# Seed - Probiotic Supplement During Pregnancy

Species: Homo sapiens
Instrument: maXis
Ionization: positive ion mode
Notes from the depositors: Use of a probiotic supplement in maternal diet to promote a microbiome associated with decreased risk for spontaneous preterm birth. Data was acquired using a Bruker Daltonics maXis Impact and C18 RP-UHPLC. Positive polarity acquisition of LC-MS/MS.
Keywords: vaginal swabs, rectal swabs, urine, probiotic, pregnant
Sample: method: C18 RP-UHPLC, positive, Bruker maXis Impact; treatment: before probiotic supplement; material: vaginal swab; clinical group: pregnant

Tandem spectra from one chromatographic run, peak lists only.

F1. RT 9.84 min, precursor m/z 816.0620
816.0617|100 / 814.5570|6 / 563.3869|1

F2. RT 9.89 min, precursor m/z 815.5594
815.5609|100 / 337.1106|1

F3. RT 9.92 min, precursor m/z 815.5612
815.5601|100 / 814.5532|11 / 815.0541|9 / 815.9261|1 / 815.3344|1 / 814.9792|1 / 815.8607|1 / 815.2496|1 / 815.7144|1

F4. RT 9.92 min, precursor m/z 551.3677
551.3676|100 / 209.0335|17 / 189.0074|13

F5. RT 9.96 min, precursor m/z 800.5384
800.5394|100 / 447.2981|14 / 389.2559|13 / 563.3813|12 / 313.1982|10 / 679.4712|10 / 621.4174|9 / 157.1227|8 / 505.3355|7 / 737.5152|6 / 603.4080|6 / 795.5640|5 / 503.3247|5 / 115.0783|5 / 117.0920|5 / 175.1337|4 / 81.0327|4 / 233.1791|4 / 448.3061|4 / 331.2130|4 / 445.2752|4 / 159.1411|4

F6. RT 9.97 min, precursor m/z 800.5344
800.5372|100 / 447.2947|8 / 117.0936|5 / 99.0822|5 / 115.0776|5 / 115.9665|5 / 621.4073|5 / 389.2633|5 / 175.1354|5 / 737.5183|4 / 777.5339|3

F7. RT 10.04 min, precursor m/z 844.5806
844.5802|100 / 337.1062|4 / 842.2360|2 / 841.5788|1

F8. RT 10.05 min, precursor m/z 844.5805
844.5803|100 / 842.2465|1 / 842.8583|1

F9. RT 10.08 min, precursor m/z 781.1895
781.1893|100 / 355.0721|4 / 356.0732|3 / 357.0721|3 / 281.0525|2 / 223.0637|2 / 725.8422|2 / 725.4962|2 / 431.0893|1 / 299.0620|1 / 343.0172|1 / 341.0192|1 / 373.1044|1 / 372.1087|1 / 726.1712|1 / 371.1049|1 / 266.9988|1 / 342.0218|1 / 300.0591|1 / 430.0922|1 / 359.0281|1 / 225.0639|1 / 285.0105|1 / 282.0627|1 / 297.0899|1 / 73.0491|1 / 358.0773|1 / 779.5289|1 / 301.0708|1 / 447.1179|1 / 283.0469|1 / 344.0129|1 / 147.0647|1 / 224.0643|1 / 361.0255|1

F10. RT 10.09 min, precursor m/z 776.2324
355.0712|100 / 281.0508|40 / 223.0665|39 / 341.0223|32 / 371.1014|30 / 356.0718|30 / 429.0935|27 / 299.0662|26 / 359.0339|26 / 357.0692|25 / 372.1046|20 / 73.0484|17 / 285.0099|16 / 207.0380|15 / 267.0017|15 / 415.0389|14 / 297.0845|13 / 224.0667|13 / 431.0921|13 / 725.4945|13 / 358.0729|12 / 283.0519|11 / 726.1650|11 / 225.0412|10 / 300.0623|10 / 342.0175|9 / 149.0448|9 / 373.0998|9 / 147.0661|9 / 298.0844|8 / 445.1219|7 / 301.0620|7 / 282.0534|7 / 286.0140|7 / 361.0419|6 / 432.0920|6

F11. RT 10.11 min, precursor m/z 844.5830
844.5806|100 / 842.5690|1 / 80.9499|1 / 157.1049|1

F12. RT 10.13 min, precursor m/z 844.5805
844.5815|100 / 621.4171|1 / 842.2439|1

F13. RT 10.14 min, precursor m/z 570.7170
570.7177|100 / 284.8154|5

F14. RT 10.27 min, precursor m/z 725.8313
725.8303|100 / 117.0923|5 / 175.1361|4 / 685.4228|4 / 90.9773|3 / 233.1747|3

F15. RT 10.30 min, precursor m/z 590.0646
590.3975|100 / 590.0662|83 / 589.3984|9 / 589.7255|8

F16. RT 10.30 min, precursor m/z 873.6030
873.6027|100 / 871.5812|1 / 337.1045|1

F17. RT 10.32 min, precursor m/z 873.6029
873.6027|100 / 190.9036|3 / 117.9619|1

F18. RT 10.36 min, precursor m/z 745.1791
745.1804|100 / 117.9554|3 / 563.3705|2

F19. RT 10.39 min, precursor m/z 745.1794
745.1778|100 / 190.9015|3

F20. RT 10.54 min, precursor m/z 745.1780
745.1765|100 / 496.3256|2 / 737.4974|2 / 525.3519|1 / 204.0886|1 / 313.2046|1

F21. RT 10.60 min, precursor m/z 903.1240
903.1246|100 / 901.6138|2 / 737.5038|2 / 117.9606|2 / 745.1718|2 / 404.7534|1

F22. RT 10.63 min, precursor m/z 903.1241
903.1255|100 / 901.6126|2 / 293.2112|1

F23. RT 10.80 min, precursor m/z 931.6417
931.6422|100 / 158.9886|3

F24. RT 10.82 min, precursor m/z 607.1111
117.9612|100 / 119.9584|64 / 117.0933|60 / 175.1341|52 / 355.0737|51 / 115.9658|48 / 223.0699|43 / 605.3105|39

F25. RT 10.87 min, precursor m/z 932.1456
932.1432|100 / 931.6414|99 / 932.6428|64 / 931.2011|3

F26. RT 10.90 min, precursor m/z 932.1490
931.6416|100 / 932.1460|94 / 932.6448|58

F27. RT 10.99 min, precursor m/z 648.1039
648.1056|100 / 337.1052|10 / 338.1050|4

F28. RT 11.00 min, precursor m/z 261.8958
235.0876|100 / 219.0927|58 / 234.0832|29 / 132.0469|28 / 233.0703|23 / 190.0657|20 / 206.0850|16 / 207.0938|15 / 157.0412|13 / 130.0332|13 / 205.0764|12 / 230.8769|12 / 208.0807|12 / 192.8765|11

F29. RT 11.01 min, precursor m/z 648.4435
648.4402|100 / 337.1059|14 / 117.9602|7 / 467.8127|3

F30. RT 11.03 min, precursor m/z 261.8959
235.0893|100 / 206.0874|37 / 219.0941|34 / 234.0829|25 / 132.0437|24 / 233.0702|23 / 230.8729|19 / 205.0779|16 / 217.0763|12 / 133.0488|11 / 116.9728|11 / 190.0633|11

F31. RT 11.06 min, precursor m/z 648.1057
648.1058|100 / 337.1100|3 / 115.9641|1 / 645.5038|1 / 233.1132|1 / 633.7089|1 / 117.9616|1 / 496.3307|1

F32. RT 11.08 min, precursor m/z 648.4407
648.4414|100 / 337.1066|3 / 525.3418|1 / 97.0674|1 / 563.3727|1 / 175.1302|1 / 505.3385|1 / 117.9599|1 / 467.8100|1 / 247.0533|1

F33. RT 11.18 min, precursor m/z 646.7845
337.1046|100 / 438.2861|71 / 621.4324|71

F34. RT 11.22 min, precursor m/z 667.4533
667.4536|100 / 648.4370|10 / 648.0931|5

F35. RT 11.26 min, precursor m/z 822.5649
822.5657|100 / 764.5239|39 / 764.8572|28 / 764.1891|26 / 765.1896|16 / 117.9616|5

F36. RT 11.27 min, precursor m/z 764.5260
764.5250|100 / 409.2577|1

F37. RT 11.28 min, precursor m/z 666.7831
666.7863|100 / 117.9607|11 / 129.9923|11

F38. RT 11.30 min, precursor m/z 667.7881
667.7877|100 / 117.9609|1 / 107.9671|1 / 129.9897|1

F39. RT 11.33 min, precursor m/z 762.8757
129.9910|100 / 409.2684|79 / 467.3032|69 / 467.8092|62 / 757.7289|60 / 739.7532|58

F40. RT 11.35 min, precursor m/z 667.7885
667.7888|100 / 438.2932|1 / 609.3345|1 / 389.2502|1
